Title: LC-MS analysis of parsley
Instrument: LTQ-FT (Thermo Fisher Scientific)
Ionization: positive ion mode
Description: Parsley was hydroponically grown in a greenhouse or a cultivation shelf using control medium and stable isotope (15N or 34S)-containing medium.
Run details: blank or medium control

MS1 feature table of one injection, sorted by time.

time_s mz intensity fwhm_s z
2942 614.343 5.3e3 9 -
2946 614.326 8.0e3 12 -
2946 691.115 6.7e3 12 -
2951 552.876 5.3e3 12 -
2953 612.879 8.1e3 14 2
2953 604.366 4.5e3 14 -
2958 198.185 4.8e3 54 -
2960 614.352 8.0e3 19 -
2960 552.919 7.3e3 7 -
2963 614.332 9.2e3 19 -
2965 691.119 7.4e3 47 -
2965 789.844 4.5e3 31 -
2967 626.379 4.0e3 12 2
2970 643.406 1.4e4 14 2
2972 634.892 5.8e3 16 2
2972 199.029 4.3e3 96 -
2972 1382.189 4.1e3 42 -
2977 614.319 8.8e3 23 -
2977 691.106 7.9e3 19 -
2977 552.888 7.8e3 19 -
2977 502.627 6.0e3 16 -
2979 1105.766 3.9e3 52 -
2981 614.328 8.8e3 28 -
2981 552.900 8.1e3 12 -
2981 502.639 5.5e3 47 -
2981 198.185 4.1e3 16 -
2984 227.983 5.9e3 14 -
2984 656.905 4.9e3 9 -
2984 199.988 3.9e3 59 -
2986 665.419 8.4e3 14 2
2989 614.341 9.0e3 12 -
2989 691.132 7.2e3 12 -
2989 502.650 5.4e3 14 -
2989 789.866 4.5e3 16 -
2989 199.029 3.9e3 50 -
2991 199.988 4.9e3 27 -
2991 502.645 4.6e3 33 -
3000 614.319 9.0e3 32 -
3000 687.432 4.8e3 11 2
3000 789.829 4.3e3 16 -
